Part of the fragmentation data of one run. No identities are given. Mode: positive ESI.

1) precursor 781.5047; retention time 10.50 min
781.505; 1000
651.369; 232
652.378; 101
567.313; 72
653.378; 61
779.526; 49
681.426; 48
226.953; 41
357.151; 34
527.281; 30
397.143; 30
495.291; 28
682.408; 25
317.239; 23

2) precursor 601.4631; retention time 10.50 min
601.465; 1000
362.931; 42
345.156; 38
226.954; 37
277.175; 29
339.269; 29
160.965; 27
421.783; 26
598.440; 24
312.271; 23
363.251; 23
569.329; 22
127.037; 22
287.009; 22

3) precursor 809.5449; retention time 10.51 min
807.524; 1000
313.276; 687
563.462; 425
373.107; 414
456.195; 402
495.295; 374
681.407; 369
679.365; 363
301.086; 341
721.457; 341
740.492; 335
767.317; 324
311.264; 319
539.280; 302

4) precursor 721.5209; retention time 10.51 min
721.520; 1000
719.344; 159
685.438; 110
689.527; 88
466.534; 83
719.483; 83
285.174; 80
148.890; 74
341.266; 70
719.302; 70
218.935; 65
378.304; 65
586.804; 65
381.921; 62

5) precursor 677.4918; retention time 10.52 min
677.496; 1000
495.266; 132
338.343; 116
675.479; 89
158.962; 81
474.790; 73
360.276; 70
264.283; 68
482.239; 68
529.032; 63
563.805; 63
155.066; 62
270.276; 62
642.914; 62

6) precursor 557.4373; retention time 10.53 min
557.439; 1000
402.099; 56
284.912; 53
469.906; 50
226.951; 48
360.343; 41
512.855; 39
554.368; 38
555.377; 38
274.157; 36
305.221; 36
362.917; 36
380.755; 36
148.936; 34

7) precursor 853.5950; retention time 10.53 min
851.456; 1000
853.605; 820
583.255; 312
226.951; 279
807.998; 260
815.526; 242
782.526; 189
783.507; 156
851.577; 148
803.492; 146
652.378; 139
816.480; 133
851.566; 125
595.219; 123

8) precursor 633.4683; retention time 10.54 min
633.470; 1000
362.928; 278
430.919; 206
631.430; 186
226.949; 177
158.962; 115
631.541; 99
459.365; 95
599.401; 95
181.071; 91
433.973; 87
234.907; 85
299.345; 82
374.313; 82

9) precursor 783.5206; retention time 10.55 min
783.522; 1000
781.508; 449
569.328; 209
651.367; 149
497.304; 117
570.333; 70
357.153; 55
652.373; 48
571.332; 41
226.956; 41
358.152; 33
429.173; 29
315.103; 27
780.519; 26

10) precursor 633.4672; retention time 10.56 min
633.470; 1000
226.951; 181
430.912; 135
362.926; 126
158.960; 125
243.020; 74
442.866; 74
567.473; 66
223.101; 64
245.128; 64
392.191; 64
498.894; 64
153.856; 62
161.119; 62

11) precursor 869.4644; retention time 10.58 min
869.464; 1000
767.359; 545
768.363; 218
583.249; 217
769.375; 172
226.951; 137
471.119; 134
584.243; 134
270.988; 130
613.478; 100
851.450; 90
656.283; 87
329.032; 85
387.040; 82

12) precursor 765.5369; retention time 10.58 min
765.540; 1000
763.494; 501
495.292; 150
496.292; 107
511.285; 66
509.270; 55
498.900; 47
313.273; 46
226.953; 46
243.082; 44
763.619; 44
634.869; 40
311.256; 39
702.864; 39

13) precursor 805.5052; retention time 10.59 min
679.402; 1000
721.451; 322
680.404; 301
226.954; 298
609.350; 234
313.274; 194
505.263; 189
158.967; 176
791.520; 176
721.541; 173
251.197; 170
495.286; 170
494.564; 168
651.417; 168

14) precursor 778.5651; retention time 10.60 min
569.329; 1000
651.367; 677
497.308; 348
357.150; 240
429.167; 204
652.372; 174
226.948; 147
495.288; 141
570.336; 124
583.334; 124
313.273; 121
311.255; 118
309.241; 114
397.142; 111

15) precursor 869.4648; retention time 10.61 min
869.465; 1000
767.362; 548
768.354; 428
583.254; 339
226.948; 166
851.452; 154
769.364; 138
655.265; 135
270.981; 117
852.452; 117
867.565; 117
494.567; 95
540.332; 92
515.111; 87

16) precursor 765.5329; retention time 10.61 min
765.541; 1000
763.496; 245
496.291; 137
495.290; 107
511.295; 93
491.266; 58
313.272; 56
226.952; 54
293.215; 47
509.264; 41
513.295; 38
237.231; 35
494.564; 35
585.446; 35

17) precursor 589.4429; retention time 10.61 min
589.440; 1000
587.401; 153
456.835; 94
141.066; 89
525.302; 86
584.858; 79
157.077; 78
252.199; 78
184.890; 76
335.212; 73
388.854; 71
586.442; 71
541.163; 69
179.143; 67

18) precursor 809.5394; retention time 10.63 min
809.543; 1000
721.447; 135
722.448; 100
497.307; 88
791.529; 67
807.524; 65
569.324; 56
563.469; 52
226.953; 47
640.421; 45
301.089; 43
564.472; 35
792.533; 34
498.319; 33

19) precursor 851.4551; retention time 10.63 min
851.456; 1000
583.250; 160
584.258; 136
587.460; 136
814.479; 133
783.520; 132
813.487; 132
781.508; 104
765.497; 102
588.469; 99
816.474; 92
226.951; 89
595.217; 85
641.377; 81

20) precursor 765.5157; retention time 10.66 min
765.519; 1000
495.294; 230
763.493; 182
497.311; 104
511.289; 82
293.208; 73
512.297; 73
496.304; 66
509.262; 53
430.905; 46
313.273; 45
185.043; 42
226.949; 41
761.508; 36

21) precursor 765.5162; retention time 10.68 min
765.519; 1000
495.294; 132
511.288; 105
763.492; 79
496.294; 70
226.954; 69
512.290; 55
311.259; 47
430.904; 37
587.469; 36
158.965; 32
509.272; 29
313.274; 25
494.566; 24

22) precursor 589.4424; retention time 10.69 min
589.444; 1000
164.921; 90
456.840; 83
463.312; 73
587.406; 69
586.463; 56
214.126; 54
338.199; 53
388.860; 51
320.883; 50
252.886; 48
587.543; 48
127.040; 47
184.885; 46

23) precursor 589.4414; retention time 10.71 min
589.443; 1000
587.414; 39
313.275; 30
336.258; 28
184.888; 28
405.339; 26
524.825; 23
335.255; 21
385.203; 21
587.331; 21
142.935; 20
572.477; 19
532.489; 19
586.421; 19

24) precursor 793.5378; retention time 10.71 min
793.541; 1000
497.313; 328
791.526; 297
747.503; 160
226.954; 154
660.795; 143
452.497; 133
537.306; 120
243.933; 118
320.864; 118
252.885; 114
121.105; 112
482.409; 101
748.499; 99

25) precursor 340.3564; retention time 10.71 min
340.357; 1000
338.342; 120
209.235; 82
121.099; 66
322.318; 62
212.200; 59
205.201; 58
175.001; 50
303.315; 50
321.319; 50
221.226; 49
256.029; 48
115.086; 46

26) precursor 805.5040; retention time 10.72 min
681.419; 1000
466.532; 603
226.953; 416
497.304; 360
467.534; 332
595.340; 323
805.500; 298
682.492; 239
579.345; 214
313.268; 199
682.424; 193
485.232; 177
803.434; 168
569.328; 161

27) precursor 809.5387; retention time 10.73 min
809.543; 1000
681.420; 745
595.346; 315
497.309; 300
682.425; 285
226.955; 204
467.538; 194
315.108; 179
466.539; 175
523.326; 175
357.151; 128
146.119; 127
313.272; 117
679.393; 103

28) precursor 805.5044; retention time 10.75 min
681.417; 1000
595.344; 969
466.532; 675
467.537; 638
357.149; 521
682.430; 509
537.293; 479
527.294; 460
805.516; 454
127.040; 429
459.358; 386
638.406; 362
219.212; 356
251.198; 356

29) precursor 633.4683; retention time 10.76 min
633.469; 1000
158.965; 78
226.951; 75
430.915; 63
215.091; 48
171.061; 46
507.329; 43
432.916; 35
200.093; 34
212.205; 33
207.056; 33
228.954; 33
498.892; 32
547.369; 32

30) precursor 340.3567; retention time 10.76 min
340.357; 1000
338.342; 105
156.143; 65
321.317; 63
251.243; 60
234.048; 57
269.263; 56
272.966; 56
276.122; 55
335.168; 55
290.113; 52
167.137; 51
282.274; 49
242.239; 48

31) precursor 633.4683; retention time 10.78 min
633.472; 1000
226.952; 90
362.925; 88
430.913; 87
498.900; 32
207.151; 26
158.964; 24
630.466; 20
631.436; 18
294.938; 16
499.894; 14
630.504; 14
363.930; 12
631.204; 12

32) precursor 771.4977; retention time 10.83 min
771.500; 1000
493.276; 202
498.899; 175
767.522; 163
226.951; 144
519.294; 134
566.888; 113
430.915; 107
634.883; 97
362.926; 71
494.276; 59
769.614; 57
769.515; 54
497.343; 41

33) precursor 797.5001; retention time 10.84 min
797.506; 1000
639.375; 398
793.534; 366
568.315; 362
794.554; 298
795.501; 257
495.293; 215
642.354; 206
567.317; 202
611.378; 202
610.367; 189
655.366; 189
640.377; 187
226.951; 181

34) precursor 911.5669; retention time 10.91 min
911.570; 1000
657.346; 95
494.568; 76
226.952; 63
658.346; 54
495.571; 40
749.512; 27
771.509; 22
907.890; 21
362.925; 20
772.500; 20
907.490; 20
347.097; 18
249.162; 18

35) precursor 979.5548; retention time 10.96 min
911.569; 1000
912.574; 464
913.578; 147
657.344; 107
658.349; 60
934.559; 47
421.130; 40
933.556; 39
914.585; 35
809.527; 28
226.949; 28
524.527; 27
697.341; 27
655.347; 25

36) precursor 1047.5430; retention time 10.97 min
911.568; 1000
912.574; 667
657.352; 164
913.584; 137
1001.545; 80
658.385; 75
659.348; 62
406.241; 52
749.523; 51
914.577; 47
1002.513; 44
279.100; 41
931.558; 39
311.255; 37

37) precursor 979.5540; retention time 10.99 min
911.571; 1000
912.572; 494
913.575; 207
657.345; 95
933.551; 56
914.577; 48
979.560; 42
934.558; 42
658.341; 35
911.731; 29
226.951; 26
750.503; 25
441.289; 24
697.324; 21

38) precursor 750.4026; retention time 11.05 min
709.379; 1000
711.380; 663
710.380; 492
712.378; 249
746.846; 204
158.963; 137
747.860; 135
494.563; 112
509.574; 106
240.156; 104
746.476; 96
447.153; 94
529.333; 92
226.949; 90

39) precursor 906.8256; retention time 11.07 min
226.952; 1000
657.344; 881
658.346; 785
362.922; 615
634.866; 570
547.468; 563
707.436; 504
365.108; 496
498.899; 481
636.411; 474
625.272; 385
749.522; 385
770.846; 385
542.303; 378

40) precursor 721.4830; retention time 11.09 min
721.486; 1000
719.823; 145
718.808; 135
495.296; 107
685.435; 99
467.256; 95
438.503; 83
719.490; 75
226.950; 64
445.291; 60
494.563; 57
378.913; 52
447.903; 51
496.287; 51

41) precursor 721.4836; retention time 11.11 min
721.485; 1000
495.292; 57
685.438; 44
467.258; 36
430.913; 33
480.553; 26
496.298; 26
312.264; 25
497.293; 25
185.046; 24
447.894; 24
283.227; 23
719.811; 23
718.810; 21

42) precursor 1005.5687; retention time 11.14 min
937.586; 1000
938.587; 688
362.919; 190
939.600; 182
702.856; 155
838.818; 115
151.111; 113
466.891; 111
226.952; 107
959.442; 103
495.570; 98
681.340; 96
171.120; 94
682.595; 88

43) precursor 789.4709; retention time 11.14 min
721.484; 1000
722.482; 358
495.292; 290
226.954; 288
468.259; 124
467.255; 117
787.513; 104
723.492; 102
158.967; 100
318.162; 98
203.052; 94
327.269; 92
638.461; 92
653.495; 85

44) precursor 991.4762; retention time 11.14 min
991.483; 1000
721.488; 118
226.952; 89
947.412; 58
988.023; 57
227.204; 54
362.922; 53
722.479; 51
275.108; 49
853.502; 49
865.519; 49
148.922; 47
900.143; 46
404.266; 45

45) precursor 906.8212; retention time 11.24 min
226.950; 1000
772.499; 598
904.434; 508
362.921; 451
903.576; 434
741.256; 426
311.264; 418
702.866; 410
871.696; 394
494.551; 385
368.390; 369
770.848; 361
254.824; 344
129.993; 336

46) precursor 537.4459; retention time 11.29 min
537.450; 1000
284.296; 407
285.319; 143
130.157; 129
142.940; 115
534.832; 113
193.119; 110
254.281; 108
535.373; 106
400.812; 101
354.369; 97
399.231; 97
469.346; 97
534.416; 97

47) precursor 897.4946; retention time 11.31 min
897.497; 1000
767.360; 366
768.366; 191
583.249; 160
226.950; 156
584.256; 127
286.982; 107
270.986; 94
769.361; 91
536.572; 85
894.662; 74
655.274; 68
725.366; 67
880.495; 64

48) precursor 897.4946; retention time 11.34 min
897.500; 1000
767.364; 611
583.249; 409
768.365; 359
584.257; 196
270.986; 149
769.365; 117
895.598; 115
880.495; 106
388.025; 104
226.946; 97
697.332; 96
362.924; 85
894.707; 79

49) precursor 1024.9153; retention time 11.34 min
494.562; 1000
495.569; 380
496.568; 129
1024.913; 95
362.916; 88
559.484; 78
235.112; 73
318.180; 73
430.915; 73
839.358; 72
895.288; 72
995.450; 72
125.100; 70
961.693; 70

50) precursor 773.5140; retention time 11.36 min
773.519; 1000
495.292; 88
519.294; 79
520.294; 46
496.298; 44
226.952; 43
498.906; 33
430.912; 32
362.923; 22
127.038; 19
493.277; 19
771.507; 17
634.885; 16
497.307; 16

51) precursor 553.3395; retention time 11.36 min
497.280; 1000
498.281; 293
441.220; 115
551.363; 96
385.150; 89
550.472; 87
551.605; 87
551.485; 82
550.551; 78
550.517; 77
516.301; 65
418.825; 62
252.270; 61
266.293; 59

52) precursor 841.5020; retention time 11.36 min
773.513; 1000
774.520; 451
226.952; 242
636.418; 190
430.910; 161
495.289; 129
702.866; 112
519.282; 98
362.928; 90
775.514; 88
520.291; 86
837.542; 82
774.605; 77
485.309; 69

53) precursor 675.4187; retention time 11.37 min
675.424; 1000
146.118; 220
232.906; 118
142.940; 94
441.294; 93
672.387; 91
184.908; 85
636.407; 85
422.205; 82
164.917; 80
642.435; 80
448.337; 78
256.948; 76
571.402; 76

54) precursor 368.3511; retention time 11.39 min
368.347; 1000
282.314; 568
326.342; 274
366.378; 123
171.214; 97
128.108; 89
283.322; 89
130.161; 86
366.132; 82
186.223; 76
202.899; 76
193.083; 74
327.339; 74
308.336; 56

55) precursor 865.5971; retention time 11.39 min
865.599; 1000
507.364; 208
226.955; 166
211.103; 160
797.503; 155
271.138; 128
252.870; 106
344.100; 98
513.284; 98
321.883; 96
467.528; 96
457.065; 94
259.073; 91
731.569; 89

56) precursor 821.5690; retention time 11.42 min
821.574; 1000
819.582; 81
749.496; 77
598.842; 74
341.127; 66
553.409; 66
243.082; 64
278.137; 64
672.404; 64
551.500; 62
602.491; 58
411.142; 57
495.560; 56
232.914; 54

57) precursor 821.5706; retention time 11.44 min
821.571; 1000
226.951; 115
699.496; 106
680.464; 94
817.602; 94
395.243; 89
301.142; 87
419.306; 87
399.387; 83
571.197; 83
733.950; 81
161.104; 80
179.108; 80
749.567; 76

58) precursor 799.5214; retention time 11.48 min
799.530; 1000
226.952; 208
362.931; 152
519.292; 138
498.900; 116
522.303; 115
430.918; 112
797.518; 101
613.390; 96
521.304; 95
634.407; 95
497.308; 82
566.883; 80
158.961; 77

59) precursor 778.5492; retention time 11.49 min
778.552; 1000
774.520; 401
225.041; 280
774.876; 259
494.559; 238
651.391; 227
775.883; 220
495.563; 195
141.086; 177
267.001; 167
529.357; 163
210.926; 160
226.954; 160
498.342; 160

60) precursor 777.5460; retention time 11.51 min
777.548; 1000
774.880; 206
773.525; 181
494.558; 171
774.522; 122
775.896; 111
439.268; 106
362.940; 96
467.502; 80
637.435; 73
333.862; 72
445.119; 72
775.503; 70
226.953; 69

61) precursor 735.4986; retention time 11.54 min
735.501; 1000
430.913; 245
494.568; 191
495.295; 153
733.519; 152
158.961; 111
113.067; 103
732.835; 95
227.947; 92
362.933; 92
495.567; 92
226.951; 87
671.399; 85
498.898; 81

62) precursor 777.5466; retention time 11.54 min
777.550; 1000
494.561; 182
773.501; 169
775.518; 129
775.878; 123
185.051; 102
657.387; 99
691.473; 99
774.531; 97
158.964; 91
707.459; 91
142.936; 89
289.222; 89
567.312; 89

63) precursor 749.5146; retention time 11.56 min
749.518; 1000
709.381; 620
711.380; 461
710.380; 280
494.565; 207
747.503; 119
495.326; 118
747.853; 102
712.374; 101
680.453; 87
319.100; 74
351.248; 71
249.156; 68
679.410; 68

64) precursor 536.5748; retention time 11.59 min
536.576; 1000
142.939; 108
284.296; 60
285.296; 49
534.382; 35
534.554; 34
453.799; 33
533.395; 29
226.950; 28
534.338; 28
438.499; 21
487.574; 21
247.099; 21
534.824; 21

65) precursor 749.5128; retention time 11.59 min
709.378; 1000
710.386; 818
749.512; 761
711.383; 586
747.504; 477
746.845; 309
494.568; 218
495.569; 166
747.838; 143
709.468; 141
142.942; 130
488.365; 127
709.574; 118
682.475; 116

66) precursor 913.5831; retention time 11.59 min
913.581; 1000
226.948; 183
494.560; 171
657.326; 171
659.345; 168
685.350; 122
647.409; 110
498.907; 105
286.982; 101
660.358; 101
910.660; 101
773.409; 95
773.518; 95
405.133; 93

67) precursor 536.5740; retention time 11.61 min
536.576; 1000
142.937; 86
284.293; 67
533.834; 44
482.524; 35
534.556; 26
471.802; 24
285.299; 22
453.785; 22
318.790; 21
532.214; 21
460.279; 20
438.507; 18
152.146; 18

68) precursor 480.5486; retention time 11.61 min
480.550; 1000
242.284; 73
256.308; 62
311.042; 53
478.227; 50
324.337; 42
185.892; 41
478.494; 36
478.413; 35

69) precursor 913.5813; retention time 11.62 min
913.584; 1000
365.094; 156
659.365; 151
657.333; 140
658.341; 138
911.556; 110
685.359; 101
910.631; 101
495.567; 99
226.947; 98
591.365; 96
158.965; 94
774.511; 94
638.428; 83

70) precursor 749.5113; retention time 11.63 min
709.380; 1000
710.385; 583
747.500; 527
711.379; 498
749.506; 305
494.568; 290
746.849; 230
495.576; 133
680.428; 111
158.962; 110
712.391; 108
447.900; 104
508.568; 98
146.120; 86

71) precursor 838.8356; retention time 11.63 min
226.952; 1000
581.239; 455
773.520; 451
835.459; 444
836.586; 420
584.256; 409
582.237; 406
613.479; 367
583.253; 329
836.464; 325
774.520; 294
430.913; 287
614.494; 276
291.192; 248

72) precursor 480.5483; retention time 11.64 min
480.550; 1000
227.950; 28
438.459; 27
419.275; 27
441.289; 27
478.273; 26
478.416; 26
340.370; 25
172.114; 24
477.490; 24
478.554; 24
156.985; 23
458.462; 23
477.358; 23

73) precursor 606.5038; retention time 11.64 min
606.506; 1000
164.920; 265
604.410; 151
267.082; 116
200.953; 107
259.246; 84
603.422; 84
568.337; 82
505.477; 80
139.151; 76
448.485; 76
323.141; 71
210.926; 69
520.587; 69

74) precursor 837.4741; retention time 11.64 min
837.475; 1000
226.950; 424
581.235; 266
583.251; 236
835.459; 234
702.862; 196
430.910; 162
634.870; 147
634.401; 145
584.250; 125
613.480; 122
835.585; 120
835.623; 117
702.392; 107

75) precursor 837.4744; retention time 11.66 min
837.477; 1000
835.459; 291
226.951; 225
583.250; 108
584.251; 91
773.514; 91
581.235; 88
566.896; 86
835.592; 76
702.861; 72
158.963; 66
634.408; 65
362.924; 65
613.471; 62

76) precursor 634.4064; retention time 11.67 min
634.409; 1000
362.928; 342
226.950; 238
430.917; 160
631.433; 130
379.190; 120
632.430; 107
394.199; 94
476.892; 92
632.474; 74
450.312; 69
598.915; 69
616.460; 66
158.966; 64

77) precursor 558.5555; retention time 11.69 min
558.557; 1000
216.918; 55
556.432; 55
555.346; 48
352.894; 44
444.057; 39
526.430; 39
556.551; 38
412.859; 35
556.839; 35
328.887; 34
556.607; 33
303.003; 31
555.490; 31

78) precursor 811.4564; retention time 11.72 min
811.461; 1000
809.444; 509
589.474; 375
583.252; 247
353.261; 210
553.201; 201
555.220; 199
809.531; 190
556.219; 177
313.276; 162
584.259; 162
590.483; 147
807.526; 143
270.992; 141

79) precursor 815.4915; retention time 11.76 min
815.495; 1000
589.478; 281
813.471; 219
812.461; 197
811.460; 173
590.490; 134
813.654; 134
749.507; 118
494.562; 95
353.260; 86
555.226; 85
495.583; 71
351.249; 70
577.267; 59

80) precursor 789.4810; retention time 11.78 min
723.501; 1000
724.503; 324
789.481; 224
226.953; 168
496.288; 152
563.467; 133
650.437; 109
786.602; 107
725.500; 99
469.283; 87
787.417; 86
787.463; 80
470.287; 79
787.532; 79

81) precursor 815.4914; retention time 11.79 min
815.493; 1000
589.475; 419
590.480; 277
811.464; 159
812.470; 149
749.522; 128
351.251; 122
812.538; 108
813.485; 99
680.443; 83
811.649; 80
813.646; 80
812.277; 76
443.303; 75

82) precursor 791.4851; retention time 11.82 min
723.500; 1000
724.503; 442
725.508; 180
495.289; 154
745.484; 111
469.273; 101
789.475; 65
789.584; 47
311.261; 40
173.086; 33
726.514; 33
363.152; 32
453.527; 31
259.074; 30

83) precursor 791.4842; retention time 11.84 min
723.501; 1000
724.505; 438
725.506; 137
313.268; 121
495.297; 112
745.484; 112
789.485; 81
789.575; 79
279.086; 73
539.282; 70
726.512; 62
563.471; 61
728.455; 52
259.080; 47

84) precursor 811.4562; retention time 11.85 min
811.458; 1000
589.480; 545
749.511; 345
809.443; 320
353.268; 294
583.253; 264
351.257; 209
587.462; 188
590.477; 188
301.207; 170
329.027; 156
579.277; 156
555.226; 138
277.148; 136

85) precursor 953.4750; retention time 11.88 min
749.517; 1000
907.481; 528
750.523; 279
908.469; 261
495.289; 176
771.487; 167
751.522; 150
158.965; 146
951.818; 129
536.292; 116
416.394; 113
749.643; 106
137.021; 105
535.290; 93

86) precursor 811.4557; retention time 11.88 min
749.515; 1000
811.458; 714
589.483; 421
495.295; 214
583.248; 203
299.195; 173
809.439; 165
311.261; 140
226.950; 123
146.120; 118
200.172; 118
565.967; 118
351.239; 116
584.254; 116

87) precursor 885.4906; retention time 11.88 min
749.517; 1000
750.523; 563
495.294; 200
751.524; 132
494.571; 85
883.593; 78
495.566; 76
839.495; 76
881.578; 59
883.508; 56
496.306; 54
747.509; 52
209.158; 51
882.503; 51

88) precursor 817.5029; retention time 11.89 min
749.518; 1000
750.519; 697
495.294; 214
751.523; 176
815.493; 139
589.484; 92
496.293; 67
771.499; 38
311.264; 36
535.288; 34
752.530; 31
815.667; 30
259.079; 29
335.254; 28

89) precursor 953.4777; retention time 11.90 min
749.516; 1000
750.518; 458
907.474; 261
535.282; 182
908.487; 167
495.292; 135
771.492; 129
751.521; 116
158.962; 114
494.569; 101
749.289; 101
226.950; 96
295.155; 87
949.676; 87

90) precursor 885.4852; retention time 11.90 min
749.516; 1000
750.519; 442
495.292; 227
751.523; 215
311.250; 64
494.564; 56
495.565; 52
882.831; 50
496.298; 46
790.545; 43
842.562; 37
292.236; 35
627.464; 35
237.244; 34

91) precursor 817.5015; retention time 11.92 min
749.515; 1000
750.519; 524
751.521; 187
495.295; 149
815.490; 61
771.491; 50
772.495; 35
752.522; 34
817.503; 25
311.260; 24
496.293; 22

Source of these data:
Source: Cyanobacteria
Mass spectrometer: maXis
Preparation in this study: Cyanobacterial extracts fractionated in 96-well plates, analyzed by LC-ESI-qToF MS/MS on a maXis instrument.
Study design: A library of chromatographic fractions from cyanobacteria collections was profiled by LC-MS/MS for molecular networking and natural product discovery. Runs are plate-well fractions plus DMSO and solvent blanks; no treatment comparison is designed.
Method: LC-ESI-qToF MS/MS, maXis
Dataset: Cyanobacteria
MassIVE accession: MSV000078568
